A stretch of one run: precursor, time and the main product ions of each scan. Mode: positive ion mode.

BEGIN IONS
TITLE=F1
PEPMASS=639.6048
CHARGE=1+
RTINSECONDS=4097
622.804 98
621.730 396
620.795 100
604.755 73
583.523 20
437.452 56
427.522 25
426.492 53
340.411 26
283.303 30
243.231 59
219.152 94
203.189 29
201.188 999
173.143 296
158.127 63
155.152 28
145.047 66
END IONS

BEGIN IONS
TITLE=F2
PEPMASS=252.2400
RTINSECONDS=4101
235.193 10
234.219 15
180.828 94
180.151 999
153.133 288
140.880 12
140.131 158
138.106 235
END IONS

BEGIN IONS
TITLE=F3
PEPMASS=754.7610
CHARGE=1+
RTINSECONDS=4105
737.815 140
736.818 596
735.948 124
698.687 999
697.758 97
695.640 277
653.815 67
642.724 92
609.895 65
537.551 102
509.560 126
508.569 68
495.547 70
483.517 95
482.581 81
454.452 63
392.327 238
391.391 270
390.337 256
365.327 100
364.286 548
363.362 78
END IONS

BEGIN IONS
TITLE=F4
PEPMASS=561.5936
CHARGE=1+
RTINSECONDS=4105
543.656 999
542.672 126
505.668 138
491.569 108
477.583 150
463.546 135
449.522 128
435.491 131
421.519 161
407.450 137
379.374 130
365.424 135
338.415 179
337.407 110
323.349 96
309.347 101
306.321 136
295.295 73
292.290 129
165.143 90
151.149 87
123.078 84
END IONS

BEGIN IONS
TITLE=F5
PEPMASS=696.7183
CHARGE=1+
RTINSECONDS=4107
679.775 141
678.806 999
677.816 113
662.944 119
661.870 32
660.797 47
639.782 38
638.808 81
631.736 34
608.745 37
579.758 79
578.678 75
468.657 39
454.503 42
440.451 77
427.457 76
396.438 41
380.446 140
372.458 83
357.250 35
356.369 146
352.279 72
END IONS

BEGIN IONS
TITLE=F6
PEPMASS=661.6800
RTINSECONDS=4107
644.786 65
643.838 999
642.782 125
629.773 27
625.757 166
619.791 26
615.740 32
605.690 201
604.755 31
603.658 52
602.730 24
601.749 39
587.751 30
585.839 32
577.780 26
563.593 26
388.349 55
367.359 24
366.374 25
360.345 50
359.367 33
264.315 46
END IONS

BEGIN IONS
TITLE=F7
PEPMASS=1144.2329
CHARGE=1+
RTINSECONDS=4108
1126.369 259
1085.956 61
892.807 75
891.708 95
593.726 50
592.780 999
585.618 118
584.597 49
583.713 98
582.474 77
581.297 60
578.733 163
566.833 241
557.648 289
552.684 259
541.528 89
540.577 92
539.453 59
533.493 52
532.547 213
529.698 125
487.476 69
END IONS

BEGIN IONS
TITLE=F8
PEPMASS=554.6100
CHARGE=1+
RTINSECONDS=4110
554.613 999
536.603 64
535.599 183
301.329 39
300.325 30
298.337 47
297.334 349
296.330 258
END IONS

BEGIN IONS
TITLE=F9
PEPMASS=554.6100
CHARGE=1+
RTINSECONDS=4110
536.829 130
535.826 999
END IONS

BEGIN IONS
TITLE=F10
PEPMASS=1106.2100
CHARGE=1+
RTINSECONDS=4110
613.822 10
554.612 480
553.609 999
552.606 483
536.609 10
297.333 31
296.330 32
END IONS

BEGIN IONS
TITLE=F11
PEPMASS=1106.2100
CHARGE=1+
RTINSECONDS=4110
555.462 23
554.691 504
553.710 999
552.744 513
END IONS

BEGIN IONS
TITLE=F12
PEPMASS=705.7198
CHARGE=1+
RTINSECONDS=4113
688.811 227
687.844 999
686.931 262
677.774 30
670.729 27
669.853 87
663.910 23
649.742 36
648.836 41
647.846 68
646.926 26
645.761 73
644.697 36
579.334 63
574.721 42
564.747 27
550.757 56
398.459 63
382.363 33
365.415 34
364.293 27
184.025 159
END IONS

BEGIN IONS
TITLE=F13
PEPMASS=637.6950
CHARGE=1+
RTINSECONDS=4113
620.730 252
619.769 999
618.860 107
609.900 47
607.877 43
605.799 43
602.801 97
595.784 66
591.750 67
590.773 33
581.567 131
579.706 34
577.717 57
552.828 21
535.718 27
525.427 22
383.431 104
301.329 27
300.350 30
282.288 26
267.170 29
259.257 58
END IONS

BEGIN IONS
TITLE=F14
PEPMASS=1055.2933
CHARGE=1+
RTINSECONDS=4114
1039.161 297
1038.102 188
579.311 74
505.132 311
504.186 305
503.202 235
431.106 238
430.078 326
429.149 412
415.109 80
357.066 397
355.989 580
355.007 999
342.061 106
341.005 308
283.152 176
282.050 211
281.081 631
269.007 88
268.077 79
266.974 135
250.973 90
END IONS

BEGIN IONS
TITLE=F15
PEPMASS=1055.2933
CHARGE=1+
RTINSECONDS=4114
1038.185 178
1037.192 114
605.724 90
578.060 105
576.869 46
504.122 295
503.205 268
494.524 67
430.218 307
429.184 518
369.310 43
356.077 439
355.015 999
342.116 95
341.088 232
326.103 44
282.006 196
281.056 510
268.044 56
267.119 121
251.107 51
248.932 76
END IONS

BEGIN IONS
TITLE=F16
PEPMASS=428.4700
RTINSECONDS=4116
428.472 999
384.445 8
358.394 163
357.391 73
356.388 6
342.400 19
341.392 44
340.384 232
339.381 123
338.377 29
END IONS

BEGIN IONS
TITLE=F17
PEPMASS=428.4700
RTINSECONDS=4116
358.384 499
357.406 347
341.398 447
340.416 999
339.407 581
END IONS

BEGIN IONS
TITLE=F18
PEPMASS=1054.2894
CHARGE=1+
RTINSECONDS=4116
1051.682 45
491.307 42
475.005 54
429.088 114
418.994 51
415.035 266
400.986 84
359.028 540
355.069 999
344.975 166
341.017 234
299.061 783
285.009 280
281.050 356
239.094 389
225.042 467
221.084 606
188.035 43
184.073 192
167.055 223
149.044 456
110.090 48
END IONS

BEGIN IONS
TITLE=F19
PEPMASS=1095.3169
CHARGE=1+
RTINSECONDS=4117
1079.180 368
1078.076 893
1064.083 263
1020.016 154
758.689 117
757.661 787
732.749 111
731.729 204
604.687 398
603.741 459
587.641 141
547.588 123
535.579 195
533.544 105
520.491 108
519.536 271
518.419 273
494.497 128
493.467 124
492.580 256
491.396 999
490.320 888
END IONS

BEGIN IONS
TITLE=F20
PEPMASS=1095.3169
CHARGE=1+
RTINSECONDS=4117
1019.164 38
1001.684 35
746.981 32
665.378 46
603.542 42
592.887 36
588.522 50
546.366 90
533.359 75
532.349 64
518.337 258
507.324 45
491.309 105
490.306 999
470.418 37
392.330 146
369.858 32
282.207 31
184.072 229
114.069 35
109.101 33
END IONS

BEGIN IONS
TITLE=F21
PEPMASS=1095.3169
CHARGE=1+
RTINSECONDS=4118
1078.074 249
1077.092 407
1063.112 87
1037.040 56
828.857 45
757.855 178
756.830 52
629.675 50
603.540 406
546.593 132
534.506 131
533.573 105
532.622 127
519.469 107
518.448 334
508.447 67
507.498 68
506.554 67
492.393 175
491.356 323
490.383 999
392.290 79
END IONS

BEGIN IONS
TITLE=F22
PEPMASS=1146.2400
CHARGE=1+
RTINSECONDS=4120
1128.172 160
1114.206 913
1097.190 156
1074.236 58
983.981 57
905.962 67
622.831 74
608.973 89
594.723 999
593.780 120
585.633 382
580.666 96
578.750 60
568.788 84
567.274 73
561.711 196
559.693 58
552.849 655
538.841 93
533.422 722
532.493 832
487.457 101
END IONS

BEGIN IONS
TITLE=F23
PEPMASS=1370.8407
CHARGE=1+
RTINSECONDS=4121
1354.449 198
1353.472 402
1198.913 306
1120.797 227
977.958 207
900.622 303
811.736 266
810.801 239
797.715 182
796.639 225
795.696 224
782.750 189
769.637 999
768.872 317
534.382 207
442.441 248
430.270 255
429.313 190
365.426 232
353.262 208
326.170 194
325.281 338
END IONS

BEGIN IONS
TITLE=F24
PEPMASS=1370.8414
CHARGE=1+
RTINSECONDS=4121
1353.416 560
1352.516 999
1197.972 513
1117.001 314
899.768 384
822.702 373
809.573 298
796.804 393
794.759 549
784.737 448
767.798 625
767.046 314
759.673 383
758.854 415
757.865 485
665.510 407
587.489 346
547.358 354
533.482 653
483.457 434
429.296 556
325.242 667
END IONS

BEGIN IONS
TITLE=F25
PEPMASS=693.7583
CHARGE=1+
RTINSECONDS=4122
676.843 372
675.868 999
674.933 349
659.943 52
658.782 114
657.845 78
647.822 69
646.945 61
637.711 93
635.754 93
634.833 90
633.793 94
623.837 64
592.751 71
552.723 59
425.502 99
383.418 64
367.453 65
337.402 75
273.302 270
231.213 190
END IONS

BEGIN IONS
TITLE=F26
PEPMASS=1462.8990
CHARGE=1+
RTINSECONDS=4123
1447.116 842
1446.195 449
1211.980 449
1133.724 427
1056.123 741
978.740 447
888.588 909
861.709 561
770.628 433
742.616 765
665.520 650
663.457 614
561.567 801
534.357 819
533.387 656
457.238 584
443.468 519
430.424 598
429.357 816
353.191 480
350.996 487
325.295 999
END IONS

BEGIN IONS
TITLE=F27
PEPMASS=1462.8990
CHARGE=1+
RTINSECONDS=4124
1445.516 433
1444.514 538
1289.736 269
1134.051 276
977.694 231
899.833 292
887.637 225
873.683 432
871.675 278
795.693 245
767.570 230
741.619 250
691.681 264
665.514 270
663.593 265
637.513 442
587.487 349
575.519 254
561.454 310
533.464 572
429.440 565
325.259 999
END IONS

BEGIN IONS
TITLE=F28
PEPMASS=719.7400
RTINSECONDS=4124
702.779 231
701.791 999
700.847 345
691.935 39
690.875 40
689.853 43
687.790 46
685.861 49
683.897 158
674.998 63
673.900 39
663.750 328
662.743 476
661.750 121
660.808 50
659.795 128
645.841 40
643.699 40
578.652 486
577.688 50
525.789 45
184.141 88
END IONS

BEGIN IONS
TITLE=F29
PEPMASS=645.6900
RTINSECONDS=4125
628.768 114
627.768 999
626.989 138
609.727 100
603.740 79
599.775 39
589.693 49
587.550 148
585.623 53
575.663 35
571.784 36
569.647 32
561.707 75
547.691 33
519.667 66
477.519 65
463.568 43
435.527 65
393.463 53
375.413 41
351.415 39
165.192 33
END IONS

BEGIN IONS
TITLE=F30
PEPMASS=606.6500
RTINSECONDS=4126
589.731 74
588.741 403
587.710 94
556.710 21
548.662 51
547.744 25
546.681 24
522.604 25
357.135 46
356.394 823
350.414 93
340.423 80
338.395 67
328.378 59
312.335 20
300.358 999
294.352 57
284.304 86
282.328 77
268.301 66
267.322 20
265.284 36
END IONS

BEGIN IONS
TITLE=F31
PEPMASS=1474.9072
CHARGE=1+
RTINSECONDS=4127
1459.201 195
1418.460 301
1184.567 181
1179.490 165
901.582 377
900.693 381
899.714 489
884.904 313
882.771 181
881.658 178
875.768 407
873.655 999
872.629 555
857.853 190
855.711 528
850.747 161
849.711 336
801.779 157
628.022 188
601.833 235
469.268 206
429.142 289
END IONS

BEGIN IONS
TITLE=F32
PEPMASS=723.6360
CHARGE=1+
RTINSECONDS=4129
706.862 309
705.770 999
704.839 587
688.819 87
687.849 87
681.815 80
679.805 133
667.670 203
666.694 81
665.745 153
664.837 74
663.913 220
662.890 233
661.000 66
625.747 159
606.856 241
601.802 70
599.697 84
596.457 105
578.795 186
311.384 68
264.317 111
END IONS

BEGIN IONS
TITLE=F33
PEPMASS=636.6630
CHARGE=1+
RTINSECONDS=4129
636.655 999
618.653 425
608.668 408
606.654 17
576.643 138
566.623 31
548.616 19
380.386 20
370.404 67
356.387 42
354.372 156
352.391 19
338.376 21
314.341 59
312.288 34
300.325 77
298.310 131
296.330 25
296.294 39
282.315 24
272.295 27
97.101 18
END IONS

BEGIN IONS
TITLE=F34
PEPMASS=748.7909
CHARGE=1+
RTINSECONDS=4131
731.844 350
730.834 999
716.729 34
713.880 64
712.969 52
706.623 44
705.576 212
692.851 37
690.846 172
689.640 51
688.804 103
618.841 68
607.734 270
606.701 47
605.635 39
604.906 31
554.679 110
553.838 51
520.590 41
492.587 41
185.159 39
184.172 173
END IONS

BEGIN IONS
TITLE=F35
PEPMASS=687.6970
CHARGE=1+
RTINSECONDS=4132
670.725 68
669.852 999
668.966 110
651.890 118
631.822 67
629.724 143
627.717 112
617.859 52
603.802 81
585.815 57
575.715 43
571.765 60
561.685 74
555.600 66
547.533 75
533.611 62
519.733 58
505.553 57
431.416 43
421.399 49
379.399 49
319.222 360
END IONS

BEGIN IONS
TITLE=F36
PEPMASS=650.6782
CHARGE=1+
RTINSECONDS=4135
633.896 97
632.883 999
631.834 41
622.771 23
621.848 24
620.731 30
615.784 32
604.807 25
592.752 78
590.811 33
538.747 22
534.776 37
506.712 25
478.656 54
296.074 83
295.333 900
267.297 57
END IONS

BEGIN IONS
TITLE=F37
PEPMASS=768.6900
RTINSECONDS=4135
751.865 236
750.958 158
749.934 51
709.673 42
627.747 74
579.707 73
578.626 42
551.647 479
550.614 328
549.673 92
525.651 45
524.541 46
523.506 999
522.482 786
521.507 277
497.553 497
496.561 540
495.523 315
494.521 161
493.549 62
469.529 235
468.559 287
END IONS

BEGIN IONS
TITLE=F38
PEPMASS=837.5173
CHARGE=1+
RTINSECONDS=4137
820.824 76
820.100 146
819.194 81
792.186 13
781.868 123
780.900 157
779.876 26
778.911 103
777.686 31
585.543 12
480.711 11
463.460 999
462.272 16
446.344 16
340.083 150
277.198 15
END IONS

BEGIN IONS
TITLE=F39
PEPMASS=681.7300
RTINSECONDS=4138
664.786 539
663.872 999
662.932 668
651.736 136
649.745 65
646.852 177
645.900 99
644.898 71
625.692 150
625.038 75
550.685 332
358.426 84
201.228 63
END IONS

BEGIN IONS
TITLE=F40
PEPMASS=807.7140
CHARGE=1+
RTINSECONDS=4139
790.908 156
789.945 999
789.052 382
777.872 82
773.011 112
771.972 118
761.889 58
751.887 525
749.848 360
748.785 104
748.082 129
695.669 75
683.806 59
666.667 73
622.674 98
555.730 70
551.740 87
550.737 209
536.583 73
535.628 97
534.793 84
508.656 67
END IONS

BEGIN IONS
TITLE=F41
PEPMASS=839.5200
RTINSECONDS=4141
822.712 305
821.915 861
820.960 186
793.738 94
792.607 999
791.948 121
783.861 290
781.943 156
780.759 302
779.765 138
774.841 85
762.656 411
754.686 87
752.674 89
727.638 138
630.660 260
629.593 304
465.500 879
464.538 682
463.512 664
446.527 168
340.113 134
END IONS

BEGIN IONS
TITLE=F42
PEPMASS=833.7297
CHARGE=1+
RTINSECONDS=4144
816.951 265
815.992 999
815.178 213
804.938 51
801.665 74
798.978 48
797.906 48
792.145 54
777.824 188
775.922 140
774.816 90
773.997 121
703.889 49
648.848 101
581.776 102
577.639 80
576.711 82
563.648 47
547.623 92
534.641 61
497.514 63
184.166 137
END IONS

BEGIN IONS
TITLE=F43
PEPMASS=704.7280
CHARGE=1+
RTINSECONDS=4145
687.810 634
686.845 999
686.128 181
676.909 34
672.839 34
669.830 61
668.847 100
648.810 90
646.777 82
644.860 47
630.797 24
628.830 27
579.357 38
574.712 51
563.639 78
435.535 24
366.356 85
365.362 110
364.241 97
340.349 30
185.047 26
184.068 126
END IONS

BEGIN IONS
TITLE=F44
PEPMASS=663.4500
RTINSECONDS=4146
646.799 17
645.779 130
644.737 160
635.855 12
634.888 21
627.849 13
626.940 12
608.079 62
607.463 999
605.935 16
604.864 20
551.500 166
550.803 12
323.385 42
END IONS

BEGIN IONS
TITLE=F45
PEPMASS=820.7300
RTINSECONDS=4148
803.850 430
803.068 105
802.231 30
785.858 38
603.619 30
602.639 20
578.525 14
577.629 279
576.667 210
575.654 110
574.692 54
551.577 34
550.586 49
549.625 999
548.630 862
547.570 238
523.555 63
522.648 72
521.595 204
520.525 204
519.519 69
184.031 19
END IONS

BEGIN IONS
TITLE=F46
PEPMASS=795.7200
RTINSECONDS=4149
778.829 70
777.932 37
740.509 44
739.730 999
683.720 115
578.570 33
577.606 32
576.633 15
552.624 46
551.655 53
550.661 88
549.653 80
548.625 31
524.587 134
523.636 189
522.606 108
521.608 37
498.530 20
497.584 35
496.571 51
495.590 58
494.584 32
END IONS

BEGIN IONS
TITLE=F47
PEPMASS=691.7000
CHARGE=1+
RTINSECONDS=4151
674.748 180
673.847 999
672.861 388
664.005 75
662.959 63
655.893 120
654.878 35
649.899 44
648.917 49
646.764 33
644.877 36
635.674 348
633.867 80
632.885 56
631.757 81
618.868 34
578.806 95
577.753 35
550.685 294
397.484 31
383.391 42
142.115 42
END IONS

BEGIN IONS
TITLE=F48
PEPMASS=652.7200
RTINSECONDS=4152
635.680 135
634.780 874
633.815 111
616.794 68
606.767 159
596.752 88
589.753 55
564.668 70
384.469 83
369.435 67
358.434 79
356.402 156
330.380 72
328.382 177
325.321 473
324.348 999
323.338 644
311.351 56
297.273 285
296.254 824
295.322 587
267.304 54
END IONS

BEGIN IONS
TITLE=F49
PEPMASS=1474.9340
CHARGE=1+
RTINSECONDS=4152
1457.790 500
1426.664 406
1224.953 216
901.720 396
900.663 486
899.624 381
889.820 211
882.853 330
875.499 999
873.638 421
872.585 323
871.829 476
855.709 218
638.546 218
599.597 235
587.614 205
576.753 199
573.833 280
534.521 254
467.396 192
415.347 323
351.380 224
END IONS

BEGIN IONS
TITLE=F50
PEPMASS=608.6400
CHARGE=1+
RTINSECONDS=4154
591.805 999
590.808 937
589.879 325
573.746 63
552.483 146
548.773 101
547.759 112
341.390 781
324.293 68
302.366 67
296.337 311
END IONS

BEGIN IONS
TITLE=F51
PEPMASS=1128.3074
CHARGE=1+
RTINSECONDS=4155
1112.151 300
1111.302 690
1096.467 290
1070.170 163
1069.329 388
1013.228 159
947.084 175
554.560 173
553.737 165
546.599 398
544.611 280
526.502 170
518.515 396
503.117 277
488.565 192
430.101 634
429.106 999
356.089 412
355.213 997
342.202 236
341.164 290
281.101 333
END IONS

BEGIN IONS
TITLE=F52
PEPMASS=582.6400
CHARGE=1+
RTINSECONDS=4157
582.648 999
564.945 24
563.930 527
END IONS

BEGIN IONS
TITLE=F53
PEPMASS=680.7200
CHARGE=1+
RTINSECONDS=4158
663.811 592
662.839 999
661.858 736
646.832 75
645.801 170
644.793 612
627.893 70
624.756 135
622.839 110
325.368 99
323.398 561
201.167 88
END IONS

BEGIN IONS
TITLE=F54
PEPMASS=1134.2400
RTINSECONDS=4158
583.500 19
582.732 527
581.744 999
580.731 462
567.748 12
555.418 29
554.703 435
553.732 940
552.761 478
535.733 11
END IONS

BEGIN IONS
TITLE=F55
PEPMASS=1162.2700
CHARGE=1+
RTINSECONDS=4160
582.644 495
581.641 999
580.638 483
563.631 17
324.362 11
297.332 10
296.330 14
END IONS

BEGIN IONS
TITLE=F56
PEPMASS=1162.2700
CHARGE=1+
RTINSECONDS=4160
583.413 20
582.725 499
581.781 999
580.824 524
END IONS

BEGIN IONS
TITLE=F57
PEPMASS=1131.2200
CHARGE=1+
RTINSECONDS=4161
1114.177 60
1113.180 354
1072.081 55
1071.149 48
1016.340 34
972.986 48
581.750 787
580.750 867
579.728 555
578.686 584
572.534 34
553.750 516
552.694 517
551.745 664
550.722 999
546.477 83
544.405 250
526.690 60
518.486 64
489.550 35
356.270 46
301.260 36
END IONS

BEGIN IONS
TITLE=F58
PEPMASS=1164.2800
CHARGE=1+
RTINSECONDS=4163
1127.447 10
584.650 134
583.648 637
582.644 999
581.641 632
580.637 150
564.633 15
297.334 13
END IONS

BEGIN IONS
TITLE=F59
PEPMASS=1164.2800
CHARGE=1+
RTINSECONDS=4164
585.537 10
584.732 183
583.763 645
582.789 999
581.774 639
580.737 167
END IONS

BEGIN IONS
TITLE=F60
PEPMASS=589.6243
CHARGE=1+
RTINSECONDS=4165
572.727 285
571.654 999
547.827 70
545.815 56
543.621 63
491.588 100
477.686 75
463.534 48
407.492 68
393.444 59
151.146 58
123.115 46
END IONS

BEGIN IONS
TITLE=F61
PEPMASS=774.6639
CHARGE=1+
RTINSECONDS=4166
757.986 14
756.933 157
755.906 71
742.850 11
738.906 16
731.688 10
718.844 13
716.970 16
715.875 14
714.928 14
701.019 10
643.799 11
633.773 38
590.768 12
589.755 11
581.570 15
580.790 999
441.482 23
184.101 26
END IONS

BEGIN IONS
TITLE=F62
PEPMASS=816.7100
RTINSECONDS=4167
799.819 106
798.898 133
797.989 23
781.833 12
781.179 14
771.041 10
760.910 11
758.988 17
631.682 145
581.436 33
580.730 999
575.612 22
573.566 15
571.526 10
549.651 26
548.510 16
547.491 649
545.599 36
543.514 42
519.358 17
185.072 12
184.034 65
END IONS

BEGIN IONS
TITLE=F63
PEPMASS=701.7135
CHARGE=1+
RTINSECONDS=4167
684.849 70
683.876 999
682.848 68
665.826 106
655.854 59
645.749 77
643.810 66
589.629 64
584.758 79
583.786 157
582.856 66
533.486 57
519.472 64
477.493 62
463.526 58
421.397 79
407.439 76
393.412 88
379.390 72
365.395 100
351.334 69
309.305 73
END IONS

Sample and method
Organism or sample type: Homo sapiens
Acquired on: LTQ Orbitrap Velos
Treatment: mock infection
Time: 48 h
Method: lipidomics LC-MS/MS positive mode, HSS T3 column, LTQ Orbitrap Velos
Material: primary human airway epithelial cells
Data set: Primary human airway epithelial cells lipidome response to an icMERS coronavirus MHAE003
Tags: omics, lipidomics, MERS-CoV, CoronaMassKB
